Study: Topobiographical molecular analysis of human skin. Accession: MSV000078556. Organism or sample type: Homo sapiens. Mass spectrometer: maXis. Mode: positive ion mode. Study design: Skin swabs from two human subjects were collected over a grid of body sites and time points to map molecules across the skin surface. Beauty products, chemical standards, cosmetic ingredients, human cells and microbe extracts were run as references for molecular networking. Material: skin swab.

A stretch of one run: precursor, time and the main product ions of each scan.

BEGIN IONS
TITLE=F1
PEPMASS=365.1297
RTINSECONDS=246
123.081 3
147.125 3
149.099 3
167.071 5
168.869 3
184.102 5
195.098 6
207.135 3
209.119 5
243.098 5
244.179 3
257.195 4
267.159 4
268.127 3
280.161 3
287.200 4
300.204 3
303.205 3
311.213 3
313.088 4
318.171 3
324.075 3
344.180 3
345.262 3
363.137 4
363.176 11
363.206 4
365.134 100
END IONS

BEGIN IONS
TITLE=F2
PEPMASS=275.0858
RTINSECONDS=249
120.087 7
125.096 5
135.116 5
153.021 6
153.068 8
162.049 6
167.137 7
170.096 6
173.010 5
189.056 8
190.120 8
195.054 6
213.923 5
214.098 6
217.075 7
221.187 7
223.083 5
223.127 6
227.164 5
231.052 5
234.111 6
252.068 6
254.042 5
255.171 6
256.099 6
259.137 6
273.174 6
275.089 100
END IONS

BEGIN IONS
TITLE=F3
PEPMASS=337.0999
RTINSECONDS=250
111.082 5
132.051 5
134.092 5
135.081 6
150.062 6
161.088 6
165.123 6
173.127 5
176.069 6
207.102 5
208.121 5
209.129 5
215.091 7
241.074 6
245.072 6
247.169 5
263.166 5
265.086 5
273.125 6
280.125 5
289.100 5
295.090 5
301.203 5
303.187 5
321.167 5
335.182 9
335.218 12
337.104 100
END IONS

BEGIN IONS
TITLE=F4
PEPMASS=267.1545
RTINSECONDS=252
106.041 6
109.101 6
121.086 6
122.105 8
139.108 6
143.114 8
149.061 7
149.128 10
155.007 6
158.996 10
160.053 6
163.108 7
169.127 7
173.101 7
177.010 7
203.141 7
209.116 16
211.097 7
221.184 7
223.077 7
233.148 7
239.148 6
245.066 7
249.148 6
249.185 7
250.187 6
265.142 9
267.155 100
END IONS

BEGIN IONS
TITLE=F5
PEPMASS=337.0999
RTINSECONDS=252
121.100 5
125.101 5
143.102 4
150.060 5
151.109 5
159.116 4
168.115 6
171.116 5
194.119 4
203.064 7
211.103 5
213.020 5
221.116 4
231.140 5
235.128 5
248.160 5
249.113 5
285.183 5
287.153 5
290.162 5
291.088 5
296.153 6
303.146 5
316.280 5
317.212 5
335.176 14
335.214 10
337.104 100
END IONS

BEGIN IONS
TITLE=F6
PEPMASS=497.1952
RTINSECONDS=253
117.075 3
123.080 3
133.094 4
137.057 6
138.062 4
143.106 5
145.099 4
155.107 4
164.080 4
171.121 5
183.105 4
210.148 4
224.091 4
237.110 4
239.124 7
259.093 100
260.098 15
261.109 49
263.098 4
305.206 3
318.171 3
349.215 3
378.664 4
437.176 7
452.167 4
463.285 6
495.210 5
497.198 35
END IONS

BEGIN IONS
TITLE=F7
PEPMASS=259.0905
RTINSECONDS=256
97.066 58
97.101 58
109.101 56
117.097 58
123.121 83
130.967 56
137.134 58
139.115 58
151.109 61
154.026 58
157.094 53
163.077 100
164.076 89
173.124 58
178.088 61
181.120 58
184.942 58
188.081 61
189.072 53
195.170 61
199.075 58
203.109 53
209.938 53
226.179 56
233.157 75
248.119 78
253.127 78
257.247 44
END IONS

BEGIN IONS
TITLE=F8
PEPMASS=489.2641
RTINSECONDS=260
93.069 20
97.098 11
99.082 11
108.088 11
111.079 16
137.129 12
157.098 11
170.002 11
177.086 12
209.117 15
219.089 23
227.125 49
235.131 13
237.101 19
239.136 16
245.136 45
247.133 17
261.108 17
283.154 50
301.163 30
335.174 11
337.104 13
345.195 15
363.201 15
453.248 52
471.255 100
472.260 18
487.188 14
END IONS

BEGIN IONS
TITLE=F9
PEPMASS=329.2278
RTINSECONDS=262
105.033 22
105.070 6
125.092 6
133.102 9
139.110 15
145.097 7
149.058 100
151.112 7
155.107 35
157.121 22
158.123 12
163.111 9
169.123 6
177.123 13
181.121 9
193.119 8
195.135 11
211.131 12
247.199 10
275.199 17
277.218 8
287.098 6
291.192 14
293.208 48
294.213 8
296.226 6
311.222 18
312.221 22
END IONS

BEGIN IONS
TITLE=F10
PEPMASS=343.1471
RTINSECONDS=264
105.033 45
106.037 10
123.114 6
127.076 6
145.097 7
157.101 6
163.074 100
164.077 19
173.090 6
175.102 6
195.108 7
195.145 7
211.133 15
214.106 6
225.101 6
239.197 6
273.181 8
278.112 6
279.125 6
289.184 6
293.209 14
295.199 6
301.149 6
307.193 9
309.210 16
311.228 14
323.219 7
325.193 7
END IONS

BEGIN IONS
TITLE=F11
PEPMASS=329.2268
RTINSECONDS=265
91.054 11
99.078 10
101.059 12
105.031 35
111.081 16
117.069 11
119.086 21
139.111 18
141.088 11
143.101 13
149.059 100
155.106 31
157.123 37
162.097 10
165.130 10
167.142 11
169.117 17
173.117 13
175.144 10
191.161 10
193.120 30
211.129 27
257.186 13
293.168 17
293.209 95
295.190 14
311.220 24
312.218 24
END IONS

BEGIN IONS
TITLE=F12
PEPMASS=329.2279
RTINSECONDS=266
95.084 7
105.032 42
105.067 12
109.101 8
111.043 7
131.085 10
133.108 8
139.110 11
149.059 100
151.116 8
155.106 13
157.121 30
165.092 11
169.123 8
177.124 11
179.105 16
183.100 13
189.148 10
195.135 18
257.188 11
263.198 10
275.194 10
277.176 7
290.206 7
293.209 58
294.215 22
311.217 19
313.173 8
END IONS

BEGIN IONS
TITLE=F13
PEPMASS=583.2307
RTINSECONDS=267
91.056 8
93.069 9
105.066 13
135.083 9
139.049 8
163.116 15
225.089 8
247.159 8
249.050 9
267.144 14
269.170 10
299.161 8
303.074 8
363.172 9
367.146 8
370.108 9
375.220 10
377.233 11
397.239 12
485.717 11
495.290 8
547.312 9
562.344 9
580.344 10
581.223 17
581.286 9
581.357 24
583.235 100
END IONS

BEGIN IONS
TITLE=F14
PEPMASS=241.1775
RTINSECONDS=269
98.971 6
105.033 72
106.036 22
123.080 13
125.094 22
141.093 8
143.102 7
145.106 8
155.108 8
161.091 7
163.074 100
164.077 22
165.083 7
166.070 7
179.145 11
189.061 8
192.088 7
192.110 6
198.058 7
199.078 7
205.114 7
207.121 8
209.063 7
217.122 7
221.154 8
223.135 12
226.933 7
230.089 8
END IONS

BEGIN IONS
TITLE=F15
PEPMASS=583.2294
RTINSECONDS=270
101.061 11
106.074 13
117.064 11
122.106 10
123.081 12
127.110 10
143.084 11
151.109 10
211.066 11
211.112 11
226.081 10
249.142 11
253.187 10
254.134 10
255.826 10
268.163 10
327.221 10
371.131 11
403.178 11
465.269 10
480.078 10
549.306 15
550.336 10
580.348 11
581.266 16
581.324 15
581.366 20
583.234 100
END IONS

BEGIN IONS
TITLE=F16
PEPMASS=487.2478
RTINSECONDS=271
77.039 8
95.082 9
111.079 7
123.081 9
125.096 12
133.062 8
133.100 9
145.070 10
147.046 18
148.045 7
163.112 8
217.078 7
227.126 87
228.132 9
233.119 7
245.137 38
246.141 7
261.112 11
293.184 7
299.149 26
300.147 13
365.200 27
449.276 7
451.232 7
468.116 8
469.243 100
470.247 18
471.260 17
END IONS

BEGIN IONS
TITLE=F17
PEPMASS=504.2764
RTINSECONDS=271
97.103 10
121.063 10
127.076 12
130.079 10
159.116 10
160.083 11
169.810 10
211.097 10
224.070 10
225.937 10
227.127 69
228.126 10
233.074 14
233.141 12
245.136 26
246.139 10
261.111 11
265.139 16
267.152 14
299.148 28
300.146 21
337.092 10
372.157 10
453.242 17
467.288 10
469.240 100
470.236 17
502.274 12
END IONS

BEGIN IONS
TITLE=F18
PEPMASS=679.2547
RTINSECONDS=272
125.061 10
132.110 7
143.087 11
145.094 8
228.145 7
283.167 7
293.150 7
336.204 7
337.104 55
337.192 9
338.103 25
340.876 7
347.211 11
348.208 7
349.712 8
365.134 100
366.135 36
377.237 7
386.225 8
391.687 8
448.239 7
489.273 7
505.205 7
603.689 8
623.384 11
643.355 7
676.365 10
677.402 9
END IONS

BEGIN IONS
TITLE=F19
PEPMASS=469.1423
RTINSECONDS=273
106.017 1
141.098 1
155.102 2
163.073 1
227.169 1
231.145 1
232.192 1
233.071 1
261.106 3
262.114 1
306.193 1
350.207 1
381.080 1
393.713 1
419.279 1
431.253 1
433.258 1
434.249 1
435.229 1
437.260 1
453.248 1
465.964 1
466.237 1
466.246 1
466.835 1
467.178 1
467.251 1
469.147 100
END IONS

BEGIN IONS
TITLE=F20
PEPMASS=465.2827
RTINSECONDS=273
97.064 34
105.031 67
149.023 77
149.058 100
150.064 39
193.088 47
194.086 30
237.075 88
241.138 35
245.139 69
252.134 21
259.180 21
260.154 28
291.094 21
305.237 22
324.078 21
328.175 21
341.099 37
342.105 21
371.149 21
390.245 21
406.167 24
411.236 26
411.282 21
429.246 36
430.244 29
431.273 26
463.304 31
END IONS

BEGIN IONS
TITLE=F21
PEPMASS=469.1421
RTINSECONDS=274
119.082 6
139.000 7
142.076 6
142.123 6
145.106 6
161.091 8
167.105 6
177.052 8
185.080 7
195.142 7
231.030 6
245.087 8
261.106 15
267.165 6
289.072 7
291.187 8
303.156 8
311.189 7
317.303 7
329.133 8
373.159 6
410.145 7
433.249 6
435.269 6
436.272 9
449.233 10
466.244 14
469.146 100
END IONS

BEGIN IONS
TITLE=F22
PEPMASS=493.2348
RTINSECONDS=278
93.073 7
125.003 8
151.109 8
157.105 8
161.097 8
173.138 8
185.042 7
190.167 7
191.070 8
195.109 8
197.061 7
199.143 12
201.114 11
215.149 8
227.128 8
229.137 9
273.172 8
293.181 8
319.233 8
341.251 8
351.671 7
369.206 7
401.208 12
455.213 8
470.162 8
491.252 9
491.304 17
493.242 100
END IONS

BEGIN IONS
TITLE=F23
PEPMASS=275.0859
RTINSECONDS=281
104.105 7
105.032 15
111.083 8
123.121 9
145.027 7
145.097 7
146.071 8
151.077 7
159.111 8
173.132 7
185.121 8
193.148 7
198.128 8
199.114 7
206.156 7
211.167 7
215.129 7
219.178 7
223.140 7
227.068 7
229.077 8
232.105 7
239.207 7
246.041 7
258.258 8
262.116 7
273.116 8
275.089 100
END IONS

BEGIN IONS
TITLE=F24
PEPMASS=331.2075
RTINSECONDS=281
91.053 9
95.047 4
105.033 19
135.123 4
139.075 5
143.107 7
149.059 100
150.036 5
150.061 13
156.121 4
162.099 4
169.088 4
171.100 36
173.130 4
189.111 30
193.121 4
201.161 4
207.142 4
213.168 4
235.104 5
245.125 4
259.208 5
262.096 4
277.218 6
279.192 9
280.145 4
280.195 5
295.189 5
END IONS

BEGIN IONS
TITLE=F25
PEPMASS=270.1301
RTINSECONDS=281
105.033 100
111.079 7
127.121 8
128.042 9
133.106 7
147.031 7
149.095 7
152.120 9
155.106 9
163.076 30
164.072 7
169.026 8
171.033 7
174.146 8
177.124 7
193.080 13
217.081 8
224.174 8
226.119 9
231.118 11
234.199 9
237.188 15
239.127 9
241.077 8
245.068 9
249.113 9
250.109 8
252.204 8
END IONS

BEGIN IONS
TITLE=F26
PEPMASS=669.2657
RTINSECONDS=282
107.048 4
107.084 4
169.096 7
170.103 6
181.098 5
227.141 5
263.166 4
287.164 6
353.193 7
365.133 5
380.215 4
385.212 4
385.229 5
389.213 5
403.122 5
419.194 4
447.239 5
500.774 5
511.230 4
528.259 6
529.240 4
595.357 5
628.345 5
666.366 7
667.258 5
667.319 10
667.375 11
669.271 100
END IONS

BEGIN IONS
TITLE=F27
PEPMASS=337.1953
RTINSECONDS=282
109.064 13
119.084 14
139.113 14
142.074 14
155.103 15
157.114 14
160.103 14
207.067 14
207.139 20
208.084 14
209.124 16
217.140 15
221.145 13
232.999 14
237.123 13
243.168 14
257.154 16
258.111 13
288.195 14
295.128 14
299.193 13
317.211 13
318.207 14
334.201 13
335.180 16
335.216 61
335.651 14
337.199 100
END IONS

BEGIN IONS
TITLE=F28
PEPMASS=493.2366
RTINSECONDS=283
109.062 3
160.083 2
161.093 2
167.042 2
175.145 3
183.143 2
186.068 2
205.116 2
209.154 3
211.139 2
228.124 2
229.080 3
239.132 3
261.234 2
264.138 2
265.106 3
283.146 3
293.211 3
325.164 2
335.221 3
337.108 3
341.224 2
364.215 2
441.300 2
477.308 3
491.258 4
491.297 3
493.240 100
END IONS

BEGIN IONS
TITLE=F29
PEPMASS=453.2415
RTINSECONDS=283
109.095 5
135.078 6
141.115 6
153.100 6
159.081 6
161.096 8
163.055 5
165.110 5
177.129 6
185.121 7
216.186 5
217.087 5
227.125 14
255.200 6
275.203 5
291.152 5
293.174 8
301.221 6
307.074 6
331.993 7
332.178 6
333.861 5
351.193 5
403.265 5
413.261 6
439.241 6
451.262 8
453.245 100
END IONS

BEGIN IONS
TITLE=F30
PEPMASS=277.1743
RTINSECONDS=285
109.101 8
120.089 7
129.068 8
137.134 10
146.107 9
149.022 5
150.094 8
155.106 8
157.099 7
161.086 8
169.099 7
173.132 8
191.147 8
195.103 7
201.046 7
217.198 8
229.071 7
233.227 8
245.150 8
257.195 9
259.176 8
261.225 8
275.248 7
277.176 100
END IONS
